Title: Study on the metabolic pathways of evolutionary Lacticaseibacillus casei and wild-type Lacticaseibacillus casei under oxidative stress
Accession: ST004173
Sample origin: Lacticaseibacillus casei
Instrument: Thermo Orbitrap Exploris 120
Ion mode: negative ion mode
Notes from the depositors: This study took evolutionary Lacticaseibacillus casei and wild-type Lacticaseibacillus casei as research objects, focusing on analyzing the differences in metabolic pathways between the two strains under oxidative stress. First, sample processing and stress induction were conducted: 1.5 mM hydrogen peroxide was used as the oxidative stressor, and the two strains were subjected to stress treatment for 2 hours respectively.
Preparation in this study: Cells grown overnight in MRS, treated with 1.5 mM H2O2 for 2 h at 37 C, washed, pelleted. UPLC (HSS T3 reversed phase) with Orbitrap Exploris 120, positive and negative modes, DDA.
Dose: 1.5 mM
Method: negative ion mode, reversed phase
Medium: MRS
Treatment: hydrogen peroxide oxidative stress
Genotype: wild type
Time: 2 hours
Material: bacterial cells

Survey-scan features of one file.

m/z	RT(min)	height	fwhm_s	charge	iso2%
352.8421	0.76	1.4e6	3	-	-
601.1304	0.76	1.3e6	5	1	-
125.0009	0.76	8.7e5	6	-	-
97.9643	0.76	4.9e5	5	-	-
315.0003	0.76	4.8e5	3	-	-
325.0445	0.76	4.8e5	5	-	-
304.9821	0.76	4.7e5	2	-	-
73.0295	0.76	4.5e5	16	-	-
291.0026	0.76	4.3e5	4	-	-
82.9541	0.76	4.3e5	4	-	-
96.9634	0.76	2.8e6	6	-	-
97.9594	0.76	2.5e6	6	-	-
336.8685	0.76	2.1e6	3	-	-
126.9050	0.76	2.0e6	4	-	-
218.9052	0.76	1.8e6	5	-	-
293.0183	0.76	1.6e6	3	-	-
338.9885	0.76	1.5e6	7	-	-
218.9144	0.76	1.1e6	4	-	-
341.9090	0.76	9.4e5	8	-	-
378.0716	0.76	8.8e5	3	-	-
180.9215	0.76	8.6e5	3	-	-
154.9188	0.76	8.3e5	4	-	-
224.0234	0.76	8.1e5	3	-	-
196.9323	0.76	7.7e5	5	-	-
314.8862	0.76	7.5e5	4	-	-
96.9742	0.76	7.0e5	2	-	-
254.9815	0.76	5.1e5	3	-	-
267.0292	0.76	5.1e5	3	-	-
364.0554	0.76	4.3e5	5	-	-
379.0687	0.77	2.5e6	3	1	-
438.0909	0.77	1.1e6	4	-	-
174.0408	0.77	8.4e5	5	-	-
346.8236	0.77	5.3e5	6	-	-
253.9976	0.77	4.7e5	5	-	-
292.9140	0.77	4.2e5	3	-	-
399.0461	0.77	6.3e5	4	-	-
369.0379	0.78	1.3e6	4	-	-
352.8313	0.78	1.2e6	3	-	-
763.1842	0.78	1.1e6	3	-	-
234.8802	0.78	7.6e5	5	-	-
406.0655	0.78	5.3e5	5	-	-
467.0069	0.78	4.8e5	3	-	-
98.9643	0.79	2.6e6	6	-	-
336.8578	0.79	1.7e6	4	-	-
330.8509	0.79	5.9e5	5	-	-
395.0637	0.79	5.2e5	3	-	-
420.0113	0.79	4.8e5	5	-	-
426.0220	0.79	1.5e6	5	-	-
440.8740	0.79	6.4e5	2	-	-
79.9575	0.79	6.1e5	3	-	-
195.9267	0.79	5.5e5	3	-	-
278.8799	0.79	5.4e5	5	-	-
248.9784	0.79	5.2e5	6	-	-
210.9919	0.79	4.5e5	5	-	-
328.9398	0.79	4.3e5	2	-	-
434.8349	0.79	4.2e5	3	-	-
208.0545	0.79	4.2e5	14	-	-
365.0533	0.79	4.1e5	3	-	-
196.9234	0.79	2.1e6	4	-	-
314.8768	0.79	1.6e6	3	-	-
196.8847	0.79	9.4e5	4	-	-
130.9986	0.79	8.5e5	6	-	-
439.8757	0.79	8.3e5	3	-	-
217.9087	0.79	4.9e5	4	-	-
326.9431	0.80	3.2e6	5	-	-
341.8970	0.80	1.8e6	5	-	-
91.0036	0.80	1.5e6	12	-	-
342.9058	0.80	8.6e5	5	-	-
533.9277	0.80	7.4e5	4	1	-
391.0323	0.80	6.5e5	3	-	-
446.8920	0.80	6.1e5	3	-	-
346.8131	0.80	5.4e5	3	-	-
430.9179	0.80	1.0e6	2	-	-
332.9507	0.80	7.4e5	3	-	-
175.9329	0.80	7.2e5	6	-	-
540.9493	0.80	6.8e5	3	-	-
421.9990	0.80	6.5e5	4	-	-
444.0232	0.80	6.2e5	5	-	-
463.0986	0.80	4.9e5	3	-	-
341.0285	0.81	1.4e6	7	-	-
98.0247	0.81	5.0e5	6	-	-
359.9673	0.81	4.7e5	4	-	-
268.0133	0.82	4.6e5	5	-	-
289.9367	0.82	3.3e6	8	-	-
435.9579	0.82	2.2e6	5	1	-
279.0291	0.82	1.4e6	4	-	-
259.0071	0.82	6.9e5	4	-	-
442.9787	0.83	4.7e5	5	-	-
241.0829	0.83	4.2e5	6	-	-
129.0193	0.83	2.2e6	1	-	-
289.0678	0.83	9.2e5	5	-	-
440.0847	0.83	5.5e5	4	-	-
348.9245	0.83	5.1e5	6	-	-
290.9441	0.84	4.7e5	4	-	-
405.0285	0.84	3.1e6	5	-	-
191.0376	0.84	8.4e5	7	-	-
126.0196	0.85	4.3e5	5	-	-
199.0375	0.85	1.5e6	3	-	-
213.0016	0.85	8.3e5	6	-	-
424.0069	0.85	6.1e5	7	-	-
199.9416	0.85	4.4e5	6	-	-
303.0333	0.86	1.7e6	3	-	-
431.1405	0.86	1.0e6	3	-	-
245.9470	0.86	4.8e5	6	-	-
289.0373	0.86	4.8e5	3	-	-
187.0013	0.86	3.0e6	3	-	-
240.9111	0.86	9.5e5	4	-	-
144.0302	0.86	8.4e5	5	-	-
232.9753	0.86	8.4e5	3	-	-
565.0477	0.86	7.3e5	6	-	-
270.9443	0.86	6.4e5	4	-	-
333.9628	0.86	5.9e5	2	-	-
231.9676	0.86	5.3e5	3	-	-
333.0940	0.86	1.8e6	3	1	-
217.0116	0.86	1.1e6	3	-	-
187.0420	0.86	1.0e6	3	-	-
342.1193	0.86	4.6e5	5	-	-
224.9476	0.87	1.2e6	3	-	-
263.0086	0.87	6.8e5	3	-	-
157.0118	0.87	1.6e6	5	-	-
208.9831	0.87	1.6e6	4	-	-
307.0338	0.87	9.9e5	3	-	-
100.0039	0.87	6.3e5	7	-	-
146.9830	0.87	5.2e5	4	-	-
103.0036	0.88	2.6e6	2	-	-
72.9931	0.88	1.1e6	6	-	-
246.0078	0.88	6.7e5	3	-	-
298.0239	0.88	4.5e5	5	-	-
442.0168	0.88	4.1e5	6	-	-
129.0557	0.89	1.1e6	17	-	-
384.9843	0.89	8.7e5	5	-	-
188.9492	0.89	8.2e5	5	-	-
96.9559	0.89	6.0e5	3	-	-
96.9566	0.89	4.8e5	3	-	-
606.0745	0.90	1.8e6	6	-	-
218.9823	0.90	7.2e5	6	-	-
226.0122	0.90	7.1e5	4	-	-
240.0489	0.90	5.4e5	4	-	-
306.0495	0.90	4.6e5	2	-	-
119.0350	0.90	3.3e6	4	-	-
129.0387	0.90	8.8e5	4	-	-
71.0139	0.91	2.2e6	2	1	-
402.9954	0.91	8.2e5	9	-	-
315.1310	0.91	6.7e5	2	-	-
308.0987	0.91	3.4e6	4	-	-
113.0244	0.91	3.0e6	3	-	-
190.9285	0.91	5.7e5	4	-	-
196.0228	0.91	5.0e5	3	-	-
247.9847	0.92	7.4e5	4	-	-
229.0467	0.92	5.7e5	3	-	-
160.0252	0.92	1.8e6	2	1	-
235.9262	0.92	4.8e5	3	-	-
420.0098	0.93	2.2e6	1	-	-
174.9561	0.93	6.5e5	3	-	-
130.0146	0.93	6.0e5	2	-	-
98.9559	0.93	2.7e6	1	-	-
262.0933	0.93	2.4e6	1	-	-
526.1191	0.93	1.0e6	1	-	-
163.0249	0.93	9.0e5	3	-	-
361.1364	0.93	8.4e5	1	-	-
145.0143	0.93	8.3e5	1	-	-
203.0674	0.93	7.8e5	1	-	-
262.0020	0.93	7.5e5	1	-	-
134.0472	0.93	6.7e5	1	-	-
256.0133	0.93	6.5e5	6	-	-
309.1023	0.93	5.5e5	4	-	-
233.0779	0.93	4.2e5	1	-	-
217.0830	0.94	2.9e6	1	-	-
150.0422	0.94	9.1e5	1	-	-
361.0101	0.94	8.3e5	1	-	-
373.1363	0.94	7.6e5	1	-	-
340.0447	0.94	6.0e5	1	-	-
163.0611	0.94	4.7e5	1	-	-
310.9690	0.94	2.6e6	1	-	-
514.0714	0.94	2.5e6	1	-	-
347.0395	0.94	1.9e6	2	-	-
116.0353	0.94	1.4e6	1	-	-
278.1246	0.94	2.2e6	2	-	-
513.1242	0.94	2.2e6	2	-	-
290.0882	0.94	1.7e6	3	-	-
256.0939	0.94	1.3e6	3	-	-
160.0615	0.94	1.1e6	1	-	-
647.0650	0.95	3.3e6	2	-	-
709.1134	0.95	3.1e6	2	-	-
629.0535	0.95	3.0e6	1	-	-
668.0764	0.95	2.8e6	2	-	-
328.0453	0.95	1.5e6	3	-	-
539.0664	0.95	1.3e6	2	-	-
522.0876	0.95	1.1e6	2	-	-
238.0026	0.95	2.9e6	2	-	-
652.1950	0.95	1.8e6	1	-	-
251.0773	0.95	1.7e6	2	-	-
174.0407	0.95	1.3e6	3	-	-
154.9985	0.95	1.1e6	3	-	-
567.0979	0.95	1.1e6	1	-	-
211.0012	0.96	1.8e6	2	-	-
426.9633	0.96	1.6e6	2	-	-
725.1092	0.96	1.5e6	1	-	-
325.0336	0.96	9.1e5	4	-	-
364.0544	0.96	7.9e5	3	-	-
628.9923	0.97	2.2e6	3	-	-
627.9855	0.97	1.6e6	2	-	-
122.0247	0.97	1.5e6	5	-	-
613.0210	0.97	1.3e6	3	-	-
310.9691	0.98	3.0e6	2	-	-
442.0069	0.98	1.3e6	5	-	-
179.0511	0.98	5.9e5	4	-	-
474.1841	0.99	2.4e6	2	-	-
373.9808	0.99	1.7e6	2	-	-
358.0182	0.99	1.1e6	3	-	-
491.0924	0.99	8.0e5	2	-	-
310.9787	0.99	7.9e5	2	-	-
233.1042	0.99	7.7e5	2	-	-
275.0705	0.99	7.4e5	1	-	-
190.9952	0.99	6.1e5	3	-	-
290.9445	0.99	6.1e5	5	-	-
247.0935	0.99	5.9e5	1	-	-
499.1801	0.99	5.3e5	2	-	-
194.9276	0.99	4.8e5	2	-	-
275.0883	0.99	1.6e6	3	-	-
310.9971	0.99	6.5e5	2	-	-
487.0517	0.99	5.4e5	1	-	-
129.0324	1.00	2.0e6	2	-	-
372.9739	1.00	1.9e6	3	-	-
357.0027	1.00	9.9e5	2	-	-
470.1517	1.00	9.5e5	2	-	-
164.0120	1.00	6.3e5	2	-	-
132.0303	1.00	4.9e5	3	-	-
295.0338	1.00	2.6e6	3	-	-
359.1571	1.00	2.2e6	2	-	-
247.9847	1.00	1.9e6	3	-	-
440.0394	1.00	1.7e6	2	-	-
72.9931	1.00	1.5e6	2	-	-
247.9941	1.00	1.2e6	3	-	-
217.1193	1.00	1.1e6	3	-	-
186.0408	1.00	9.1e5	2	-	-
424.0669	1.00	8.6e5	2	-	-
100.0039	1.00	7.5e5	2	-	-
345.1413	1.00	7.5e5	1	-	-
263.9586	1.00	6.1e5	2	-	-
227.9603	1.00	5.8e5	3	-	-
207.0146	1.00	5.6e5	3	-	-
280.1038	1.01	7.4e5	3	-	-
112.9993	1.01	7.0e5	44	-	-
178.0439	1.01	6.5e5	4	-	-
103.0037	1.01	5.6e5	4	-	-
492.0704	1.01	4.9e5	2	-	-
196.0227	1.01	1.2e6	3	-	-
262.0933	1.01	1.1e6	2	-	-
160.0616	1.01	2.2e6	3	-	-
231.0276	1.01	1.3e6	2	-	-
288.1201	1.01	1.2e6	2	-	-
313.1143	1.01	1.0e6	3	-	-
284.0752	1.01	8.3e5	2	-	-
556.2368	1.01	8.1e5	3	-	-
245.0781	1.01	7.1e5	3	-	-
404.1309	1.01	5.3e5	1	-	-
254.0342	1.01	4.9e5	3	-	-
242.0787	1.01	4.8e5	6	-	-
257.9933	1.01	4.4e5	2	-	-
421.1099	1.02	1.4e6	2	-	-
471.1622	1.02	2.4e6	2	1	-
115.0037	1.02	2.2e6	4	-	-
484.2160	1.02	1.2e6	3	1	-
360.1050	1.02	1.1e6	2	-	-
146.0459	1.02	1.0e6	9	-	-
600.2268	1.02	6.1e5	4	1	-
336.0603	1.02	5.4e5	3	-	-
200.0564	1.02	5.0e5	2	-	-
456.1736	1.02	4.7e5	1	-	-
191.0412	1.02	4.2e5	5	-	-
295.0936	1.03	2.4e6	2	1	-
89.0208	1.03	1.9e6	7	-	-
240.0490	1.03	8.3e5	4	-	-
320.1286	1.03	6.8e5	3	-	-
281.1143	1.03	6.6e5	2	-	-
515.1742	1.03	6.3e5	3	-	-
329.1831	1.03	5.4e5	1	-	-
327.1311	1.03	5.4e5	2	-	-
524.1037	1.03	2.0e6	3	-	-
78.9590	1.03	1.4e6	10	-	-
440.0860	1.03	1.1e6	2	-	-
689.0878	1.03	9.8e5	2	-	-
442.0167	1.03	8.7e5	2	-	-
687.1670	1.03	7.3e5	2	-	-
387.2246	1.03	6.9e5	2	-	-
614.2422	1.03	6.3e5	3	-	-
201.0380	1.03	4.2e5	4	-	-
378.0960	1.04	9.1e5	5	-	-
89.0325	1.04	4.8e5	3	-	-
112.9856	1.04	3.1e6	3	-	-
188.9491	1.04	5.4e5	3	-	-
489.1953	1.05	2.0e6	2	1	-
499.2159	1.05	1.3e6	4	1	-
222.0441	1.05	1.2e6	3	-	-
105.0193	1.05	1.2e6	3	-	-
307.0673	1.05	1.0e6	3	-	-
444.1738	1.05	7.4e5	4	-	-
252.0878	1.05	7.1e5	5	-	-
483.2937	1.05	7.0e5	2	-	-
572.1976	1.05	6.9e5	2	-	-
303.0334	1.05	4.9e5	3	-	-
261.0618	1.05	4.7e5	2	-	-
525.1066	1.05	4.4e5	4	-	-
258.1460	1.05	2.4e6	2	1	-
538.0833	1.05	1.9e6	2	1	-
260.1252	1.05	1.6e6	2	-	-
281.0811	1.05	1.1e6	5	-	-
277.0329	1.05	1.0e6	6	-	-
444.0229	1.05	4.4e5	2	-	-
470.1893	1.06	2.9e6	2	1	-
343.1621	1.06	1.5e6	3	-	-
287.1361	1.06	1.1e6	2	-	-
524.2473	1.06	9.4e5	2	-	-
187.0015	1.06	6.0e5	3	-	-
190.9285	1.06	4.8e5	4	-	-
286.1045	1.06	1.7e6	4	1	-
403.1834	1.06	1.4e6	2	1	-
799.3229	1.06	1.2e6	2	1	-
385.1367	1.06	1.2e6	3	1	-
661.2434	1.06	9.8e5	4	1	-
469.1202	1.06	8.7e5	2	-	-
460.2050	1.06	6.8e5	3	-	-
873.3232	1.06	6.5e5	3	-	-
458.1529	1.06	6.2e5	2	-	-
360.0713	1.07	2.9e6	2	1	-
517.1900	1.07	1.5e6	2	1	-
681.1777	1.07	1.2e6	3	1	-
248.0541	1.07	1.1e6	3	-	-
325.9969	1.07	1.1e6	3	-	-
788.3075	1.07	6.1e5	2	-	-
264.0279	1.07	4.8e5	3	-	-
300.0256	1.07	4.5e5	2	-	-
339.0934	1.07	4.4e5	3	-	-
451.0365	1.07	4.4e5	1	-	-
256.0939	1.08	2.6e6	2	1	-
203.1037	1.08	2.5e6	2	-	-
205.0354	1.08	2.2e6	2	-	-
515.2109	1.08	1.7e6	4	1	-
187.0725	1.08	1.4e6	3	-	-
469.2781	1.08	1.2e6	2	-	-
371.1206	1.08	1.2e6	2	-	-
556.7347	1.08	1.1e6	1	2	-
445.2049	1.08	8.8e5	2	-	-
422.1573	1.08	7.6e5	1	-	-
316.1150	1.08	7.5e5	2	-	-
217.0466	1.08	6.8e5	2	-	-
196.0615	1.08	5.2e5	2	-	-
231.1350	1.08	2.7e6	2	1	-
400.1473	1.08	2.6e6	2	1	-
332.1463	1.08	2.4e6	2	1	-
230.1146	1.08	2.4e6	3	1	-
361.1414	1.08	1.9e6	1	1	-
425.0050	1.08	1.9e6	2	1	-
185.0567	1.08	1.8e6	3	-	-
399.0963	1.08	1.8e6	2	1	-
596.1338	1.08	1.5e6	2	1	-
217.0830	1.08	1.4e6	2	-	-
461.0653	1.08	1.2e6	2	1	-
552.2902	1.08	1.1e6	2	-	-
115.0401	1.08	9.7e5	46	-	-
604.2221	1.08	9.4e5	2	-	-
163.0402	1.08	8.0e5	2	-	-
628.0701	1.08	6.9e5	2	-	-
317.1464	1.08	6.3e5	1	-	-
401.1317	1.08	6.0e5	4	-	-
499.1794	1.08	5.6e5	3	-	-
670.2025	1.08	5.3e5	2	-	-
242.1146	1.08	4.5e5	3	-	-
734.2848	1.08	4.2e5	2	-	-
359.1571	1.08	1.8e6	2	1	-
479.6738	1.08	1.4e6	2	2	-
85.0294	1.08	1.2e6	6	-	-
373.1729	1.08	1.0e6	2	-	-
427.1947	1.08	9.2e5	3	-	-
457.6607	1.08	8.1e5	2	-	-
370.1371	1.08	6.4e5	3	-	-
379.1358	1.08	5.9e5	3	-	-
415.2309	1.08	5.3e5	2	-	-
474.1842	1.08	4.9e5	5	-	-
970.3867	1.08	4.5e5	1	-	-
809.2360	1.08	4.4e5	2	-	-
704.2384	1.09	2.0e6	2	1	-
250.0582	1.09	1.4e6	2	-	-
291.0656	1.09	1.2e6	3	1	-
288.1202	1.09	9.6e5	2	-	-
916.3292	1.09	8.1e5	4	1	-
960.3545	1.09	7.8e5	2	1	-
387.1145	1.09	5.6e5	5	-	-
702.3072	1.09	5.4e5	1	-	-
304.1514	1.09	1.8e6	2	-	-
540.2422	1.09	1.3e6	3	1	-
355.0437	1.09	1.2e6	2	-	-
487.2159	1.09	1.1e6	2	-	-
556.2371	1.09	8.8e5	3	-	-
667.0919	1.09	6.8e5	2	-	-
239.0674	1.09	5.8e5	3	-	-
685.2441	1.09	4.8e5	1	-	-
513.2315	1.09	4.2e5	3	-	-
316.1513	1.10	2.3e6	2	-	-
